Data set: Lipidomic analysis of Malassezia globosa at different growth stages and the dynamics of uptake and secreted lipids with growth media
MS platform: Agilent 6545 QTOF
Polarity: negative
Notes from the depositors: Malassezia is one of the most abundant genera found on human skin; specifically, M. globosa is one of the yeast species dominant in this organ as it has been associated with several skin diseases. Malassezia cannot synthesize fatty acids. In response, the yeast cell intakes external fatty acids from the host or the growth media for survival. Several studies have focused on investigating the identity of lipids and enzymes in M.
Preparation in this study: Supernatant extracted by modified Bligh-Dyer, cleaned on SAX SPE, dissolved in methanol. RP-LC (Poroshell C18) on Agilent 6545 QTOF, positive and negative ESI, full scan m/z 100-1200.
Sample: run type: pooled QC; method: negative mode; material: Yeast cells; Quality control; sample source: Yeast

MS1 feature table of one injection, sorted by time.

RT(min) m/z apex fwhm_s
22.77 444.322 1.2e3 14
22.77 218.929 1.1e3 3
22.77 161.005 1.0e3 12
22.78 995.879 1.3e3 6
22.79 415.323 1.8e3 7
22.79 559.314 1.4e3 21
22.83 573.310 1.1e3 4
22.90 530.321 1.4e3 28
22.91 157.015 1.3e3 10
22.91 371.067 1.2e3 6
22.92 116.928 1.4e3 7
22.93 1675.392 2.0e3 5
22.94 1790.388 2.1e3 6
22.94 157.012 1.3e3 24
22.95 756.627 1.5e3 4
22.95 558.315 1.1e3 2
22.95 1789.390 1.4e3 7
22.99 415.308 1.9e3 5
23.01 102.005 1.1e3 12
23.01 147.009 1.3e3 6
23.04 149.009 1.8e3 3
23.04 1132.252 1.1e3 2
23.04 224.029 1.1e3 2
23.05 174.007 1.5e3 5
23.05 462.314 1.1e3 25
23.06 458.317 1.1e3 13
23.06 532.320 1.1e3 6
23.06 175.004 1.7e3 4
23.07 1129.748 1.0e3 4
23.08 104.997 2.2e3 3
23.08 297.048 1.5e3 14
23.13 501.308 1.1e3 13
23.14 163.003 1.1e3 8
23.14 340.204 1.3e3 2
23.15 326.189 1.4e3 5
23.15 1892.455 1.1e3 6
23.16 1893.456 3.3e3 5
23.16 143.901 2.2e3 6
23.18 203.017 1.3e3 3
23.20 170.833 1.1e3 5
23.20 516.324 1.7e3 25
23.21 514.325 2.3e3 23
23.23 114.005 1.1e3 8
23.24 186.007 2.4e3 11
23.24 175.004 1.3e3 4
23.25 104.001 1.2e3 5
23.25 1675.389 1.1e3 6
23.26 460.332 1.5e3 4
23.26 313.218 1.5e3 7
23.26 444.321 1.3e3 13
23.26 201.056 1.3e3 2
23.26 403.269 1.2e3 5
23.26 157.011 1.1e3 4
23.26 187.003 2.9e3 9
23.26 156.014 1.7e3 2
23.26 418.326 1.6e3 11
23.26 224.030 1.3e3 3
23.27 659.401 2.6e3 9
23.27 275.057 2.2e3 5
23.27 371.067 1.9e3 7
23.27 260.008 1.5e3 5
23.27 247.061 1.2e3 3
23.27 567.382 1.2e3 9
23.28 105.017 2.7e3 8
23.28 1676.394 1.8e3 6
23.28 1679.392 1.5e3 7
23.28 289.059 1.4e3 5
23.28 274.060 1.3e3 9
23.28 419.323 1.0e3 7
23.28 115.002 2.3e3 5
23.28 305.048 1.9e3 7
23.28 144.052 1.8e3 4
23.28 713.623 1.6e3 6
23.28 205.053 1.6e3 14
23.28 530.468 1.3e3 4
23.28 200.059 1.2e3 12
23.28 319.100 1.1e3 4
23.28 1603.375 1.1e3 7
23.29 297.048 3.0e3 7
23.29 452.296 2.0e3 10
23.29 104.021 1.9e3 6
23.29 487.364 1.8e3 8
23.29 304.051 1.7e3 5
23.29 431.301 1.2e3 6
23.29 203.000 1.2e3 11
23.29 242.177 1.1e3 4
23.29 453.290 2.3e3 6
23.29 232.013 2.2e3 6
23.29 500.365 1.8e3 9
23.29 190.019 1.5e3 11
23.29 225.026 1.0e3 5
23.30 430.272 3.2e3 5
23.30 763.602 2.8e3 7
23.30 529.465 2.7e3 6
23.30 416.325 2.5e3 8
23.30 134.895 2.3e3 5
23.30 133.010 1.8e3 4
23.30 509.317 1.7e3 8
23.30 157.015 1.5e3 9
23.30 112.007 1.3e3 5
23.30 248.961 1.3e3 7
23.30 399.293 1.2e3 7
23.30 1680.390 1.2e3 6
23.30 428.272 2.7e3 7
23.30 261.004 1.8e3 7
23.30 414.312 1.6e3 11
23.30 607.461 1.5e3 6
23.31 233.009 2.6e3 8
23.31 149.009 1.1e3 6
23.32 446.320 1.9e3 11
23.32 399.313 1.7e3 8
23.32 527.449 2.1e3 9
23.32 173.061 1.1e3 8
23.32 412.313 1.1e3 11
23.32 146.012 1.1e3 10
23.32 265.052 1.1e3 6
23.34 458.315 3.2e3 5
23.34 413.309 2.6e3 8
23.34 461.330 1.8e3 11
23.34 460.332 1.3e3 4
23.36 157.012 1.2e3 4
23.39 157.014 1.3e3 5
23.40 415.315 1.9e3 21
23.41 128.999 1.3e3 17
23.42 1749.412 2.3e3 4
23.42 1754.411 2.5e3 5
23.44 314.080 1.7e3 4
23.44 1863.408 1.7e3 4
23.44 1755.409 1.5e3 5
23.44 1169.251 1.4e3 5
23.45 149.009 1.2e3 9
23.45 225.026 1.0e3 4
23.46 224.029 1.4e3 5
23.53 415.323 1.7e3 2
23.54 102.005 1.1e3 11
23.56 170.833 1.0e3 4
23.57 531.318 1.9e3 13
23.59 1967.475 2.7e3 4
23.59 573.308 1.1e3 12
23.60 146.012 1.4e3 6
23.61 157.013 1.3e3 11
23.61 501.308 1.2e3 11
23.62 559.315 1.2e3 5
23.64 175.873 1.2e3 6
23.65 416.321 1.1e3 3
23.66 558.317 1.1e3 8
23.66 415.319 2.3e3 9
23.66 783.565 1.0e3 26
23.68 532.318 1.1e3 5
23.71 257.937 1.2e3 19
23.71 128.998 1.1e3 3
23.74 415.311 1.7e3 2
23.74 335.010 1.0e3 2
23.76 769.624 1.4e3 2
23.77 104.997 1.9e3 4
23.77 399.294 1.2e3 3
23.78 233.009 2.2e3 11
23.78 659.401 2.2e3 11
23.78 275.057 1.6e3 10
23.78 399.312 1.4e3 9
23.78 129.021 1.2e3 5
23.79 187.003 3.0e3 11
23.79 217.053 1.5e3 6
23.79 274.060 1.5e3 5
23.79 264.056 1.4e3 7
23.79 134.895 2.1e3 7
23.79 201.056 2.0e3 5
23.79 202.019 1.5e3 5
23.79 260.008 1.4e3 5
23.79 431.301 1.3e3 11
23.79 129.003 1.1e3 6
23.80 115.002 2.3e3 6
23.80 305.048 2.0e3 6
23.80 1752.410 1.7e3 8
23.80 203.000 1.3e3 7
23.80 157.011 1.1e3 6
23.80 191.000 3.2e3 5
23.80 149.010 3.2e3 4
23.80 105.017 2.8e3 7
23.80 556.353 1.1e3 5
23.80 305.104 1.1e3 3
23.81 304.052 2.1e3 6
23.81 289.059 1.7e3 5
23.81 261.004 1.5e3 3
23.81 319.100 1.4e3 4
23.81 529.465 2.9e3 5
23.81 225.026 2.1e3 5
23.81 1175.778 2.1e3 6
23.81 428.272 1.9e3 8
23.81 1751.411 1.8e3 7
23.81 318.104 1.7e3 3
23.81 173.061 1.5e3 6
23.81 157.015 1.4e3 13
23.81 277.055 1.3e3 4
23.81 190.004 1.3e3 5
23.81 289.109 1.1e3 4
23.81 755.533 1.1e3 6
23.82 224.029 3.0e3 4
23.82 764.603 1.8e3 5
23.82 265.052 1.5e3 7
